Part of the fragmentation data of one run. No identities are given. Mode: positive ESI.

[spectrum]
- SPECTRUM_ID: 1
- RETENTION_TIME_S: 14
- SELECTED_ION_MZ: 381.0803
m/z & 相対強度 \\
112.0757 & 79 \\
128.0715 & 98 \\
142.0859 & 171 \\
186.1170 & 98 \\
202.1048 & 132 \\
203.0540 & 453 \\
203.1516 & 92 \\
205.0702 & 91 \\
212.0909 & 121 \\
230.1023 & 289 \\
246.0963 & 137 \\
284.1148 & 105 \\
379.1848 & 117 \\
381.0792 & 1000 \\

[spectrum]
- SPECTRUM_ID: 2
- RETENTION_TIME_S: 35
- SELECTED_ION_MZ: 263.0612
m/z & 相対強度 \\
100.0120 & 105 \\
105.0036 & 164 \\
114.0084 & 1000 \\
117.0041 & 108 \\
126.0088 & 244 \\
128.0214 & 107 \\
140.0058 & 537 \\
149.0111 & 157 \\
154.0217 & 288 \\
168.0190 & 156 \\
172.9762 & 129 \\
182.0338 & 169 \\
190.9871 & 118 \\
208.9974 & 214 \\

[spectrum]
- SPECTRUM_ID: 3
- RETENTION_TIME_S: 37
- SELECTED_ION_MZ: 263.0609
m/z & 相対強度 \\
100.0122 & 191 \\
105.0029 & 267 \\
114.0083 & 1000 \\
126.0083 & 267 \\
128.0242 & 230 \\
128.9872 & 119 \\
140.0054 & 503 \\
149.0115 & 176 \\
154.0210 & 375 \\
168.0185 & 160 \\
177.0085 & 132 \\
182.0346 & 179 \\
190.9869 & 187 \\
208.9971 & 263 \\

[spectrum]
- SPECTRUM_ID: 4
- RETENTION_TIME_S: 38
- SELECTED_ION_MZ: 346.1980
m/z & 相対強度 \\
86.0982 & 88 \\
114.0088 & 182 \\
126.0084 & 105 \\
128.0240 & 116 \\
140.0055 & 349 \\
149.0081 & 110 \\
154.0214 & 269 \\
163.0073 & 66 \\
168.0187 & 112 \\
177.0316 & 63 \\
182.0350 & 255 \\
185.0428 & 1000 \\
186.0459 & 64 \\
237.0301 & 65 \\

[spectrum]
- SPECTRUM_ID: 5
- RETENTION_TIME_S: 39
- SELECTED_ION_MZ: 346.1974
m/z & 相対強度 \\
114.0086 & 217 \\
126.0085 & 111 \\
128.0239 & 128 \\
140.0057 & 355 \\
149.0098 & 109 \\
154.0212 & 323 \\
163.0099 & 66 \\
168.0186 & 169 \\
177.0265 & 88 \\
182.0343 & 338 \\
185.0426 & 1000 \\
186.0475 & 61 \\
208.9978 & 60 \\
237.0306 & 61 \\

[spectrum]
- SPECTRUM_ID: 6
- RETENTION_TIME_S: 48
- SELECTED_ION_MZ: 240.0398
m/z & 相対強度 \\
68.9990 & 65 \\
87.0089 & 58 \\
107.0183 & 46 \\
111.0073 & 330 \\
115.0406 & 302 \\
120.0080 & 80 \\
129.0190 & 484 \\
130.0218 & 51 \\
133.0502 & 289 \\
139.0037 & 1000 \\
140.0102 & 70 \\
157.0154 & 117 \\
157.0506 & 764 \\
158.0530 & 66 \\

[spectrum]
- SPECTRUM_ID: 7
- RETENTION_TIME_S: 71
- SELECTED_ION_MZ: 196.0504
m/z & 相対強度 \\
83.0647 & 69 \\
85.0291 & 116 \\
107.0508 & 50 \\
110.0736 & 255 \\
121.0151 & 74 \\
123.0434 & 78 \\
133.0197 & 50 \\
135.0432 & 127 \\
138.0675 & 1000 \\
139.0710 & 76 \\
140.9866 & 183 \\
158.9974 & 189 \\
161.0526 & 57 \\
177.0081 & 166 \\

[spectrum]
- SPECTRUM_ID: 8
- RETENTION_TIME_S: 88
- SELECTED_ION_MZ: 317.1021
m/z & 相対強度 \\
86.0988 & 82 \\
105.0345 & 392 \\
119.0492 & 93 \\
123.0462 & 178 \\
147.0442 & 262 \\
148.0479 & 65 \\
149.0605 & 1000 \\
150.0641 & 86 \\
165.0554 & 529 \\
166.0589 & 42 \\
169.0482 & 493 \\
207.0642 & 53 \\
221.0340 & 57 \\

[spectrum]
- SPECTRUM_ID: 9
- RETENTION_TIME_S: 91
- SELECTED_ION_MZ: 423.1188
m/z & 相対強度 \\
131.0024 & 82 \\
147.0444 & 68 \\
165.0549 & 168 \\
185.0124 & 210 \\
193.0027 & 48 \\
203.0240 & 538 \\
221.0341 & 1000 \\
222.0367 & 78 \\
239.0429 & 171 \\
249.0271 & 62 \\
277.0603 & 736 \\
278.0647 & 109 \\
317.1025 & 48 \\
331.0722 & 59 \\

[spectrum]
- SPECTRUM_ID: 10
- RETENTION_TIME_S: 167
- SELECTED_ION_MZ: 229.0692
m/z & 相対強度 \\
115.0548 & 43 \\
142.0655 & 53 \\
143.0746 & 76 \\
158.0961 & 109 \\
183.0927 & 1000 \\
184.0961 & 107 \\

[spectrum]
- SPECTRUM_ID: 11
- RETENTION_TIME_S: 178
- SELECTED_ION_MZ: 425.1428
m/z & 相対強度 \\
87.1031 & 21 \\
91.0553 & 30 \\
116.0730 & 22 \\
130.9999 & 45 \\
136.0752 & 30 \\
149.0132 & 28 \\
165.0546 & 25 \\
180.9846 & 30 \\
213.1254 & 51 \\
341.1444 & 23 \\
425.1424 & 1000 \\

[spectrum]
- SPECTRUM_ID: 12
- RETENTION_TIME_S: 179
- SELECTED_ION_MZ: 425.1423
m/z & 相対強度 \\
97.0291 & 32 \\
123.0459 & 32 \\
130.9979 & 30 \\
136.0768 & 42 \\
138.0909 & 21 \\
149.0131 & 46 \\
153.0230 & 45 \\
180.9933 & 24 \\
203.1044 & 22 \\
213.1250 & 57 \\
221.0399 & 22 \\
293.0914 & 24 \\
327.0775 & 36 \\
425.1432 & 1000 \\

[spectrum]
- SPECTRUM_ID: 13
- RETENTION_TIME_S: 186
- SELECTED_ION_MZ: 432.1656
m/z & 相対強度 \\
86.0978 & 167 \\
123.0441 & 238 \\
147.0441 & 135 \\
153.0571 & 70 \\
157.1328 & 161 \\
165.0552 & 1000 \\
166.0587 & 104 \\
185.1283 & 81 \\
191.0667 & 59 \\
195.0639 & 84 \\
207.0652 & 115 \\
299.0911 & 46 \\
317.1028 & 940 \\
318.1060 & 222 \\

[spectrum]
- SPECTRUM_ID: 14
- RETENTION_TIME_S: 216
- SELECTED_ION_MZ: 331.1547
m/z & 相対強度 \\
86.0972 & 97 \\
105.0348 & 212 \\
137.0599 & 159 \\
149.0601 & 1000 \\
150.0615 & 151 \\
151.0766 & 81 \\
159.0904 & 53 \\
161.0596 & 54 \\
181.0433 & 109 \\
195.0804 & 55 \\
198.0604 & 58 \\
225.0893 & 69 \\
253.0835 & 70 \\
253.1217 & 56 \\

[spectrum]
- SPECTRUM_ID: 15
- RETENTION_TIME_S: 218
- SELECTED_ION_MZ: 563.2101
m/z & 相対強度 \\
116.0715 & 47 \\
165.0592 & 73 \\
185.0455 & 60 \\
204.0768 & 58 \\
217.1602 & 33 \\
230.1017 & 31 \\
248.1067 & 38 \\
317.1056 & 71 \\
337.1069 & 62 \\
365.1142 & 31 \\
401.1620 & 42 \\
561.1646 & 35 \\
561.2926 & 124 \\
563.2117 & 1000 \\

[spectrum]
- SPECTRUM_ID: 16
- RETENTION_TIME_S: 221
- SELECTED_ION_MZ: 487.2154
m/z & 相対強度 \\
72.0823 & 33 \\
159.0940 & 59 \\
273.1460 & 41 \\
279.1377 & 36 \\
335.0936 & 74 \\
343.1176 & 101 \\
485.2046 & 37 \\
485.2393 & 56 \\
487.2135 & 1000 \\

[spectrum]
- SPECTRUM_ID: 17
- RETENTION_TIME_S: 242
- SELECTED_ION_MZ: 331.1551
m/z & 相対強度 \\
105.0351 & 257 \\
137.0608 & 175 \\
149.0604 & 1000 \\
150.0641 & 96 \\
151.0728 & 113 \\
161.0616 & 45 \\
163.0767 & 57 \\
193.0670 & 71 \\
195.0797 & 43 \\
227.1064 & 74 \\
253.0843 & 75 \\
285.1116 & 85 \\

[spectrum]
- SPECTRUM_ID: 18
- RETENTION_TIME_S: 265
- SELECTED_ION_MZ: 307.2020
m/z & 相対強度 \\
86.0980 & 182 \\
92.0510 & 45 \\
108.0438 & 46 \\
120.0817 & 1000 \\
135.0829 & 42 \\
156.0760 & 130 \\
177.0890 & 57 \\
194.1168 & 230 \\
262.1373 & 44 \\

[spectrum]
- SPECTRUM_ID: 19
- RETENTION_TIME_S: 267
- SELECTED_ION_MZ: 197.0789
m/z & 相対強度 \\
109.0424 & 47 \\
110.0733 & 218 \\
123.0414 & 121 \\
124.0064 & 122 \\
134.0254 & 81 \\
138.0663 & 1000 \\
139.0705 & 90 \\
142.0187 & 163 \\
160.0275 & 79 \\
195.0887 & 466 \\

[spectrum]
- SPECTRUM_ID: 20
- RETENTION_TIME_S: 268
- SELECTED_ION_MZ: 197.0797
m/z & 相対強度 \\
83.0648 & 48 \\
110.0725 & 237 \\
123.0458 & 171 \\
138.0672 & 1000 \\
139.0692 & 72 \\
142.0206 & 41 \\
195.0884 & 271 \\

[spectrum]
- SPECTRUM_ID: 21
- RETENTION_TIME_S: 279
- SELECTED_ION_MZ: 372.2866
m/z & 相対強度 \\
72.0837 & 99 \\
86.0979 & 1000 \\
87.1027 & 52 \\
130.9998 & 44 \\
146.1180 & 78 \\
149.0580 & 62 \\
160.1343 & 717 \\
161.1381 & 77 \\
183.1142 & 50 \\
185.1661 & 610 \\
213.1593 & 85 \\
259.2024 & 115 \\

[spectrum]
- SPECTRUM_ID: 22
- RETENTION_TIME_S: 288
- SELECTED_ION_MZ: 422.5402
m/z & 相対強度 \\
131.0034 & 989 \\
149.0132 & 1000 \\
167.0234 & 576 \\
247.9301 & 273 \\
276.1078 & 320 \\

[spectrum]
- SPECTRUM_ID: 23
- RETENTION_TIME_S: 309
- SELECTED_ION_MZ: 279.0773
m/z & 相対強度 \\
149.0154 & 60 \\
193.0020 & 44 \\
203.0226 & 54 \\
205.0755 & 1000 \\
206.0802 & 168 \\
221.0326 & 70 \\
233.0720 & 538 \\
234.0748 & 117 \\
251.0810 & 181 \\

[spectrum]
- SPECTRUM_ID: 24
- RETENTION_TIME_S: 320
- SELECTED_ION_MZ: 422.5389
m/z & 相対強度 \\
112.9925 & 231 \\
131.0025 & 595 \\
149.0130 & 1000 \\
167.0225 & 345 \\
180.9931 & 248 \\
202.1074 & 199 \\
221.0298 & 209 \\
329.1263 & 187 \\

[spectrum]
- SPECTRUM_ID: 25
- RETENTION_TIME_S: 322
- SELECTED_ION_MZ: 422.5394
m/z & 相対強度 \\
131.0050 & 518 \\
149.0130 & 1000 \\
167.0241 & 276 \\
297.4899 & 254 \\
308.4956 & 270 \\
317.4983 & 359 \\
376.5091 & 241 \\

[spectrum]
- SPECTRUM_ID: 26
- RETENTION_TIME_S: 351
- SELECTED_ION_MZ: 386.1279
m/z & 相対強度 \\
106.0669 & 78 \\
108.0421 & 61 \\
153.0761 & 81 \\
156.0130 & 104 \\
157.0503 & 55 \\
215.1005 & 54 \\
229.1088 & 1000 \\
230.1161 & 496 \\
231.1225 & 351 \\
386.1292 & 575 \\

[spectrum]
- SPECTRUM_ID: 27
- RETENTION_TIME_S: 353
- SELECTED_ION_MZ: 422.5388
m/z & 相対強度 \\
131.0025 & 676 \\
149.0128 & 1000 \\
167.0244 & 279 \\
180.9902 & 199 \\
287.9469 & 158 \\
351.9570 & 149 \\

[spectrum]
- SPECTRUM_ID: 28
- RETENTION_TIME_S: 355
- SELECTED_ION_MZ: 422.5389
m/z & 相対強度 \\
131.0028 & 576 \\
149.0105 & 773 \\
167.0242 & 396 \\
263.0807 & 1000 \\
281.0931 & 420 \\
291.0769 & 208 \\
309.0857 & 195 \\

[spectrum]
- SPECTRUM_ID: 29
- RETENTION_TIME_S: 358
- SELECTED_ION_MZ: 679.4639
m/z & 相対強度 \\
337.1046 & 196 \\
351.2265 & 1000 \\
352.2291 & 214 \\
365.1367 & 328 \\
366.1409 & 81 \\
622.0303 & 47 \\

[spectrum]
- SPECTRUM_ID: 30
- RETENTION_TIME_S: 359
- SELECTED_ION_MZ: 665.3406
m/z & 相対強度 \\
337.1054 & 85 \\
351.2254 & 1000 \\
352.2276 & 211 \\
622.0273 & 435 \\
623.0319 & 47 \\

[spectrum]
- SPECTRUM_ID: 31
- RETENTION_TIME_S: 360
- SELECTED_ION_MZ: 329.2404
m/z & 相対強度 \\
98.9836 & 64 \\
105.0354 & 243 \\
131.0027 & 78 \\
146.0657 & 51 \\
149.0103 & 60 \\
149.0607 & 1000 \\
150.0634 & 65 \\
167.0242 & 40 \\
188.0722 & 66 \\

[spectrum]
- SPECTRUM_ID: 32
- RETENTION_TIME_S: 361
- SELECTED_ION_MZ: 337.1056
m/z & 相対強度 \\
131.0049 & 126 \\
149.0117 & 113 \\
151.0061 & 88 \\
167.0226 & 125 \\
169.0180 & 108 \\
187.0344 & 55 \\
190.9855 & 58 \\
192.9746 & 68 \\
221.0307 & 52 \\
337.1043 & 1000 \\

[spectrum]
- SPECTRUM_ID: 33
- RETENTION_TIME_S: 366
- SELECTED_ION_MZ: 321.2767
m/z & 相対強度 \\
127.0745 & 56 \\
139.0737 & 68 \\
209.1518 & 1000 \\
210.1511 & 143 \\
321.2762 & 117 \\

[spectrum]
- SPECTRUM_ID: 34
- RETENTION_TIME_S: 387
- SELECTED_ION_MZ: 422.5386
m/z & 相対強度 \\
131.0021 & 1000 \\
149.0116 & 814 \\
167.0241 & 567 \\
327.5027 & 273 \\
376.5125 & 314 \\

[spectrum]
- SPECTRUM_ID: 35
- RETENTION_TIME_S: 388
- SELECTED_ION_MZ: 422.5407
m/z & 相対強度 \\
131.0026 & 1000 \\
149.0128 & 861 \\
167.0237 & 444 \\
297.4795 & 199 \\
307.4913 & 236 \\
318.4929 & 207 \\
328.4928 & 373 \\
376.5211 & 493 \\

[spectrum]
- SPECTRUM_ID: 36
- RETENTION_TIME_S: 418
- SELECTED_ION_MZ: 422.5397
m/z & 相対強度 \\
131.0034 & 1000 \\
149.0141 & 840 \\
167.0234 & 353 \\
276.4821 & 158 \\
297.4876 & 156 \\
317.4980 & 185 \\
327.4975 & 187 \\
376.5193 & 359 \\

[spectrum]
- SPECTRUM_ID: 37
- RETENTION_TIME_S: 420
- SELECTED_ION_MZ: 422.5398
m/z & 相対強度 \\
98.9763 & 190 \\
131.0030 & 716 \\
149.0126 & 1000 \\
167.0236 & 272 \\

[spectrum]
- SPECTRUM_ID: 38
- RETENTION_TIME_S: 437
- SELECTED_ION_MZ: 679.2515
m/z & 相対強度 \\
337.1065 & 450 \\
338.1145 & 132 \\
365.1371 & 1000 \\
366.1394 & 299 \\

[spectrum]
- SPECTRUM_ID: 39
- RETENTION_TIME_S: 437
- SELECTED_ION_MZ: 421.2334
m/z & 相対強度 \\
131.0024 & 241 \\
146.9827 & 291 \\
149.0134 & 229 \\
167.0217 & 189 \\
203.0447 & 65 \\
221.0550 & 232 \\
321.1422 & 571 \\
393.9722 & 58 \\
419.1820 & 453 \\
421.2319 & 1000 \\

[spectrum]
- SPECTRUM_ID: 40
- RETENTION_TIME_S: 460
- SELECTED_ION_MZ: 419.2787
m/z & 相対強度 \\
131.0005 & 74 \\
167.0235 & 59 \\
376.5141 & 42 \\
419.2765 & 1000 \\

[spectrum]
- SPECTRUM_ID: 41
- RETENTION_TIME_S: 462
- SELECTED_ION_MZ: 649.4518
m/z & 相対強度 \\
337.1054 & 941 \\
338.1084 & 142 \\
649.4490 & 1000 \\

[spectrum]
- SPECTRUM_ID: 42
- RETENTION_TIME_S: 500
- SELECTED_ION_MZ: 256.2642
m/z & 相対強度 \\
74.0621 & 49 \\
88.0789 & 93 \\
102.0921 & 127 \\
131.0031 & 173 \\
149.0113 & 120 \\
167.0225 & 59 \\
256.2632 & 1000 \\

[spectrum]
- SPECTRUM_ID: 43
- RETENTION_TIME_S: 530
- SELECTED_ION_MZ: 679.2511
m/z & 相対強度 \\
337.1062 & 660 \\
338.1047 & 103 \\
365.1375 & 1000 \\
366.1401 & 248 \\

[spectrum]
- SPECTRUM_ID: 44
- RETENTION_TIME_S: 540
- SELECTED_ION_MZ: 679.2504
m/z & 相対強度 \\
337.1056 & 443 \\
338.1074 & 102 \\
365.1369 & 1000 \\
366.1436 & 171 \\

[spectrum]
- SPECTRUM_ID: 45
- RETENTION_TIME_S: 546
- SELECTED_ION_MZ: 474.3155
m/z & 相対強度 \\
250.0611 & 247 \\
306.1265 & 552 \\
307.1275 & 172 \\
362.1881 & 1000 \\
363.1913 & 202 \\
364.1931 & 52 \\
418.2503 & 168 \\
419.2556 & 70 \\

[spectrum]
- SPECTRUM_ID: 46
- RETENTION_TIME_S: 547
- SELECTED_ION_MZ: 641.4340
m/z & 相対強度 \\
447.2861 & 48 \\
639.4025 & 45 \\
641.4332 & 1000 \\

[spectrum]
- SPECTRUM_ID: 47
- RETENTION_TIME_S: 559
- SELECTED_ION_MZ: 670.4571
m/z & 相対強度 \\
311.2932 & 40 \\
337.1013 & 54 \\
447.2970 & 57 \\
622.0305 & 43 \\
670.4564 & 1000 \\

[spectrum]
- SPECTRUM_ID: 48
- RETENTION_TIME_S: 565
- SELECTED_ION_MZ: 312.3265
m/z & 相対強度 \\
88.0769 & 102 \\
105.0341 & 139 \\
149.0613 & 363 \\
310.3116 & 113 \\
312.3256 & 1000 \\

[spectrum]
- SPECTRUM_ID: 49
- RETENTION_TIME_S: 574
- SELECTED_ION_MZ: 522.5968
m/z & 相対強度 \\
365.1075 & 39 \\
381.3291 & 63 \\
522.5965 & 1000 \\

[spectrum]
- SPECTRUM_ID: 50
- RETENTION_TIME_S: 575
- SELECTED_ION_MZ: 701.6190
m/z & 相対強度 \\
337.1054 & 51 \\
355.2988 & 76 \\
367.3065 & 45 \\
384.3282 & 1000 \\
385.3286 & 276 \\
401.3554 & 364 \\
402.3572 & 145 \\
665.6008 & 217 \\
666.6003 & 135 \\
698.4701 & 46 \\
699.4760 & 180 \\
699.9739 & 134 \\

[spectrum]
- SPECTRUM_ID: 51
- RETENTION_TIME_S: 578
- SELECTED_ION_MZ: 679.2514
m/z & 相対強度 \\
337.1038 & 415 \\
338.1086 & 67 \\
364.3614 & 66 \\
365.1356 & 1000 \\
366.1403 & 203 \\
367.1464 & 41 \\
381.3859 & 298 \\
382.3855 & 69 \\
645.6260 & 215 \\
646.6292 & 75 \\

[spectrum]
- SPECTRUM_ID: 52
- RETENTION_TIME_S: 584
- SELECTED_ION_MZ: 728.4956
m/z & 相対強度 \\
157.1246 & 39 \\
337.1023 & 267 \\
338.1096 & 75 \\
447.2761 & 35 \\
505.3332 & 57 \\
728.4966 & 1000 \\

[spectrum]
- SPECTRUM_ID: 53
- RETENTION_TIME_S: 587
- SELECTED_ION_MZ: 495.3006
m/z & 相対強度 \\
363.2007 & 6 \\
495.3002 & 1000 \\

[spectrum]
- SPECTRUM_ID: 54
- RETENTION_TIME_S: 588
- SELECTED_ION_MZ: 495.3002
m/z & 相対強度 \\
270.3129 & 39 \\
495.3015 & 1000 \\

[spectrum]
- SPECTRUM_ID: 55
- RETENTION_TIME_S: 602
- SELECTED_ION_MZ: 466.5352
m/z & 相対強度 \\
242.2896 & 40 \\
466.5363 & 1000 \\

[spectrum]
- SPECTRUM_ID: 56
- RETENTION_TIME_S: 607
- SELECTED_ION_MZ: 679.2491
m/z & 相対強度 \\
337.1058 & 389 \\
338.1088 & 57 \\
365.1365 & 1000 \\
366.1425 & 205 \\
367.1424 & 43 \\
677.4567 & 71 \\

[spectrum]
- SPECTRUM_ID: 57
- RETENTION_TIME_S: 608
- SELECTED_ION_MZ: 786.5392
m/z & 相対強度 \\
117.0879 & 31 \\
184.0739 & 70 \\
186.1258 & 51 \\
365.0981 & 33 \\
365.1360 & 98 \\
786.5392 & 1000 \\

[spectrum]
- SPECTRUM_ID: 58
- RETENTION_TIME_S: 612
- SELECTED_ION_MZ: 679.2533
m/z & 相対強度 \\
284.8192 & 44 \\
337.1057 & 557 \\
338.1096 & 93 \\
365.1357 & 1000 \\
366.1405 & 377 \\

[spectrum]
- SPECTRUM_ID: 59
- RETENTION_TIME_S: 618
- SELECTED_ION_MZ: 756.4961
m/z & 相対強度 \\
184.0764 & 55 \\
337.1024 & 125 \\
338.1057 & 54 \\
591.3902 & 55 \\
756.4919 & 1000 \\

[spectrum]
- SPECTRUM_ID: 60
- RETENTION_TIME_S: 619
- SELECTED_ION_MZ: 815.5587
m/z & 相対強度 \\
99.0852 & 36 \\
233.1761 & 48 \\
337.1058 & 323 \\
338.1057 & 155 \\
339.1130 & 34 \\
447.2991 & 33 \\
622.4201 & 48 \\
679.4584 & 77 \\
737.4985 & 40 \\
815.5582 & 1000 \\

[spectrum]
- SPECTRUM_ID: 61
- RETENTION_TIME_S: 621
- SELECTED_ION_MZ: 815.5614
m/z & 相対強度 \\
117.0934 & 53 \\
175.1349 & 50 \\
186.1345 & 43 \\
284.8152 & 46 \\
337.1057 & 178 \\
338.1070 & 43 \\
365.1469 & 38 \\
389.2520 & 44 \\
505.3521 & 38 \\
737.5052 & 44 \\
815.5602 & 1000 \\

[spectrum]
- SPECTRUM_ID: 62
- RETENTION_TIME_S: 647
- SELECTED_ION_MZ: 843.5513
m/z & 相対強度 \\
200.1254 & 26 \\
287.1874 & 24 \\
337.1036 & 199 \\
338.1011 & 26 \\
365.1363 & 35 \\
417.2383 & 32 \\
475.2873 & 30 \\
476.2898 & 34 \\
591.3669 & 57 \\
649.4081 & 48 \\
707.4598 & 25 \\
823.5479 & 26 \\
841.5787 & 31 \\
843.5534 & 1000 \\

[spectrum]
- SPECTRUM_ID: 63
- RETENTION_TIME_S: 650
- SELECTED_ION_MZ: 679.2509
m/z & 相対強度 \\
337.1047 & 404 \\
338.1065 & 130 \\
365.1365 & 1000 \\
366.1409 & 228 \\

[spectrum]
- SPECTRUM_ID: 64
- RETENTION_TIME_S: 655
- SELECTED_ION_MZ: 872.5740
m/z & 相対強度 \\
157.1259 & 31 \\
190.9028 & 49 \\
337.1027 & 25 \\
365.1069 & 38 \\
365.1302 & 45 \\
366.1388 & 29 \\
475.2882 & 26 \\
533.3244 & 27 \\
591.3676 & 28 \\
649.4179 & 28 \\
707.4463 & 28 \\
850.0798 & 35 \\
870.1056 & 38 \\
872.5740 & 1000 \\

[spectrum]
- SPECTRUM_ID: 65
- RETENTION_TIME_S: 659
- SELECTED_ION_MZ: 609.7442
m/z & 相対強度 \\
337.1089 & 68 \\
467.3117 & 49 \\
505.3358 & 48 \\
525.3472 & 50 \\
609.7462 & 1000 \\

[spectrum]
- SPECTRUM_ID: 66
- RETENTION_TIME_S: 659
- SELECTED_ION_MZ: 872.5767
m/z & 相対強度 \\
157.1223 & 42 \\
337.1046 & 40 \\
365.1019 & 109 \\
365.1306 & 90 \\
475.2848 & 50 \\
533.3243 & 53 \\
649.4091 & 63 \\
872.5752 & 1000 \\

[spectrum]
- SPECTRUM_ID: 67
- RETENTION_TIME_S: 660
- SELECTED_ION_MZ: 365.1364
m/z & 相対強度 \\
203.0529 & 113 \\
365.1362 & 1000 \\

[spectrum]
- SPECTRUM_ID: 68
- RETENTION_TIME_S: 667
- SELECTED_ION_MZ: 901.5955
m/z & 相対強度 \\
87.0472 & 23 \\
229.1413 & 29 \\
337.1076 & 50 \\
417.2483 & 44 \\
533.3307 & 30 \\
591.3701 & 42 \\
649.4100 & 33 \\
707.4562 & 36 \\
708.4542 & 25 \\
765.4911 & 34 \\
823.5341 & 22 \\
899.1268 & 20 \\
899.6205 & 42 \\
901.5948 & 1000 \\

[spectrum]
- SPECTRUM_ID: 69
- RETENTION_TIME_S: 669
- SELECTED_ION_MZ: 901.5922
m/z & 相対強度 \\
157.1234 & 36 \\
200.1193 & 30 \\
264.1846 & 31 \\
337.1053 & 170 \\
417.2492 & 32 \\
533.3361 & 34 \\
649.4114 & 30 \\
707.4503 & 35 \\
823.5236 & 29 \\
899.6230 & 34 \\
901.5948 & 1000 \\

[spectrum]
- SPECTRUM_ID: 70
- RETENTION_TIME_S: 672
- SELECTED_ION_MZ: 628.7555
m/z & 相対強度 \\
337.1015 & 50 \\
447.2925 & 36 \\
505.3331 & 47 \\
563.3691 & 36 \\
564.3909 & 33 \\
619.3940 & 35 \\
625.4169 & 34 \\
628.7571 & 1000 \\

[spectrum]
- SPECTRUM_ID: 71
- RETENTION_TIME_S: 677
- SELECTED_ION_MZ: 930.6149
m/z & 相対強度 \\
175.1340 & 26 \\
200.1236 & 45 \\
417.2489 & 36 \\
475.2862 & 48 \\
533.3367 & 38 \\
534.3452 & 25 \\
591.3671 & 39 \\
649.4137 & 41 \\
707.4526 & 34 \\
765.4936 & 51 \\
881.5797 & 42 \\
928.1446 & 32 \\
928.6379 & 75 \\
930.6146 & 1000 \\

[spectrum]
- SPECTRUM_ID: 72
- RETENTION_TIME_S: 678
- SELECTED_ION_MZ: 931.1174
m/z & 相対強度 \\
337.1103 & 33 \\
365.1070 & 40 \\
365.1336 & 27 \\
417.2362 & 27 \\
475.2907 & 40 \\
533.3337 & 41 \\
591.3645 & 45 \\
649.4156 & 33 \\
765.4964 & 33 \\
823.5349 & 25 \\
881.5789 & 32 \\
928.1458 & 40 \\
928.6405 & 28 \\
931.1182 & 1000 \\

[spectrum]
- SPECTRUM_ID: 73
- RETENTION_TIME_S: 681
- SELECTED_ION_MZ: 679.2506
m/z & 相対強度 \\
337.1053 & 506 \\
338.1086 & 107 \\
365.1359 & 1000 \\
366.1381 & 242 \\
677.4115 & 47 \\

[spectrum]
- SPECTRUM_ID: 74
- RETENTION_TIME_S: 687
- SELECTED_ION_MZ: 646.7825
m/z & 相対強度 \\
135.0035 & 42 \\
337.1054 & 1000 \\
338.1075 & 121 \\
447.2905 & 45 \\
632.4292 & 43 \\

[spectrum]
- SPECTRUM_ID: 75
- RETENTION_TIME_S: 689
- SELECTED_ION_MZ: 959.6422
m/z & 相対強度 \\
337.1072 & 41 \\
417.2542 & 44 \\
591.3710 & 28 \\
649.4165 & 41 \\
707.4600 & 47 \\
957.1576 & 50 \\
957.6296 & 29 \\
959.6379 & 1000 \\

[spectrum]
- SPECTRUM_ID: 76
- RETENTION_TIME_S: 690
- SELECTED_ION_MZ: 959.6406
m/z & 相対強度 \\
87.0472 & 36 \\
99.0845 & 48 \\
337.1065 & 51 \\
365.1113 & 59 \\
475.2873 & 67 \\
533.3290 & 55 \\
591.3687 & 48 \\
649.4135 & 45 \\
707.4747 & 38 \\
823.5347 & 65 \\
881.5764 & 48 \\
957.1726 & 71 \\
957.6719 & 54 \\
959.6356 & 1000 \\

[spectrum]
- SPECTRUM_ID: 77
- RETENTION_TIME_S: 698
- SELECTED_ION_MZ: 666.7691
m/z & 相対強度 \\
132.9887 & 68 \\
135.0027 & 91 \\
311.2982 & 59 \\
337.1055 & 110 \\
365.1345 & 52 \\
452.7846 & 49 \\
510.3210 & 64 \\
649.4091 & 74 \\
651.7622 & 57 \\
652.1127 & 62 \\
666.7679 & 1000 \\

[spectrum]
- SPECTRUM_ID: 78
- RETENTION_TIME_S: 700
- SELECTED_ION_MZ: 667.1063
m/z & 相対強度 \\
337.1062 & 117 \\
417.2527 & 37 \\
423.2668 & 42 \\
591.3717 & 32 \\
651.4391 & 59 \\
651.7680 & 63 \\
667.1013 & 1000 \\

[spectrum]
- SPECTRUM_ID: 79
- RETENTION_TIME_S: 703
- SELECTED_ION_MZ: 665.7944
m/z & 相対強度 \\
134.9967 & 370 \\
136.0591 & 450 \\
186.1256 & 420 \\
215.1461 & 328 \\
337.1052 & 385 \\
409.2630 & 466 \\
438.2910 & 363 \\
481.3058 & 546 \\
481.8037 & 340 \\
510.3339 & 382 \\
621.4046 & 321 \\
651.4414 & 1000 \\
651.7635 & 611 \\
655.9370 & 309 \\

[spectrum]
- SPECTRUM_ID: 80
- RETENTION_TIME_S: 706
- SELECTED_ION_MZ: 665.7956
m/z & 相対強度 \\
132.9877 & 911 \\
184.9799 & 463 \\
337.1048 & 1000 \\
438.2887 & 737 \\
439.2040 & 774 \\
447.2945 & 816 \\
495.2699 & 826 \\
496.3248 & 437 \\
551.3341 & 563 \\
552.3272 & 479 \\
607.3869 & 526 \\
621.4148 & 437 \\
651.4424 & 547 \\
651.7625 & 637 \\

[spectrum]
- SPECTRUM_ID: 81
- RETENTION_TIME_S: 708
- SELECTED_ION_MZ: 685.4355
m/z & 相対強度 \\
685.4357 & 1000 \\

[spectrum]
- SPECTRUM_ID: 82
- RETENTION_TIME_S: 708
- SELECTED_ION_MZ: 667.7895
m/z & 相対強度 \\
337.0979 & 58 \\
365.1120 & 48 \\
389.2502 & 43 \\
439.2000 & 77 \\
440.2138 & 42 \\
495.2636 & 103 \\
496.2274 & 50 \\
496.2668 & 183 \\
497.2276 & 43 \\
552.3323 & 118 \\
553.3381 & 61 \\
563.3751 & 48 \\
608.4000 & 87 \\
667.7884 & 1000 \\

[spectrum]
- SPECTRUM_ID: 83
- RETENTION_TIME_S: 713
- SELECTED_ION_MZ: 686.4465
m/z & 相対強度 \\
132.9887 & 36 \\
135.0051 & 58 \\
337.1060 & 66 \\
365.2243 & 37 \\
394.2417 & 31 \\
417.2473 & 50 \\
423.2617 & 32 \\
452.2835 & 48 \\
481.2975 & 31 \\
591.3680 & 34 \\
671.1193 & 56 \\
683.4354 & 46 \\
684.4476 & 38 \\
686.4491 & 1000 \\

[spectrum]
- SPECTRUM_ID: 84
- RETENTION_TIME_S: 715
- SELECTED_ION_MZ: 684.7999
m/z & 相対強度 \\
337.1015 & 814 \\
338.1073 & 443 \\
365.1238 & 424 \\
366.1413 & 457 \\
417.2443 & 576 \\
452.2776 & 662 \\
481.3084 & 495 \\
533.3294 & 400 \\
597.8706 & 405 \\
649.4220 & 390 \\
670.7789 & 400 \\
671.1204 & 1000 \\
671.4526 & 671 \\

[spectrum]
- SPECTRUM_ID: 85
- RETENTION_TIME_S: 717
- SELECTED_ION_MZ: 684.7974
m/z & 相対強度 \\
135.0046 & 555 \\
203.1302 & 426 \\
337.1111 & 990 \\
339.1160 & 520 \\
365.1092 & 579 \\
366.1390 & 945 \\
367.1450 & 540 \\
452.2791 & 441 \\
452.7930 & 431 \\
475.2892 & 639 \\
655.4553 & 396 \\
670.7739 & 936 \\
671.1209 & 1000 \\
671.4399 & 698 \\

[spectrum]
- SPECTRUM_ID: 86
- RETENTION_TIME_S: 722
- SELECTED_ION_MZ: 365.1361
m/z & 相対強度 \\
90.9783 & 54 \\
105.0369 & 48 \\
203.0509 & 116 \\
365.1364 & 1000 \\

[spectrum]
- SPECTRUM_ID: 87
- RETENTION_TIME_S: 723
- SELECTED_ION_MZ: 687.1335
m/z & 相対強度 \\
135.0033 & 69 \\
203.0517 & 34 \\
337.1068 & 63 \\
338.1042 & 34 \\
389.2467 & 40 \\
409.2668 & 32 \\
467.3072 & 31 \\
496.3249 & 31 \\
685.4362 & 195 \\
687.1337 & 1000 \\

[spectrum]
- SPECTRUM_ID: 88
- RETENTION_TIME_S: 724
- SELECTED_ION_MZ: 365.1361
m/z & 相対強度 \\
90.9770 & 48 \\
243.1020 & 105 \\
365.1352 & 1000 \\

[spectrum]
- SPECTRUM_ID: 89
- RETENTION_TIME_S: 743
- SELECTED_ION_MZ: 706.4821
m/z & 相対強度 \\
207.0268 & 55 \\
337.1020 & 90 \\
365.1368 & 688 \\
366.1398 & 101 \\
679.4566 & 47 \\
706.4830 & 1000 \\

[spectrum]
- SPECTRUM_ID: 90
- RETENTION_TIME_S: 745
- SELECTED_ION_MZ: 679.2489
m/z & 相対強度 \\
135.0036 & 41 \\
337.1053 & 491 \\
338.1107 & 127 \\
365.1359 & 1000 \\
366.1391 & 207 \\
677.4081 & 43 \\

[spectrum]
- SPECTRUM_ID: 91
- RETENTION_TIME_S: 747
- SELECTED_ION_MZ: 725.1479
m/z & 相対強度 \\
135.0033 & 89 \\
337.1054 & 90 \\
394.2490 & 44 \\
423.2566 & 42 \\
475.2840 & 45 \\
510.8261 & 49 \\
591.3761 & 39 \\
685.4371 & 117 \\
708.4534 & 41 \\
709.4713 & 71 \\
710.1402 & 40 \\
725.1447 & 1000 \\

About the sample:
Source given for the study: food fermentation metagenome
Mass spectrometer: maXis
Preparation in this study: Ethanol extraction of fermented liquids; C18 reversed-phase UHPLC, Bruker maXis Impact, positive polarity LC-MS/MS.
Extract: ethanol
Method: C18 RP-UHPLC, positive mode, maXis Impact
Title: GFOP - Food - Plate3 fermentedLQ
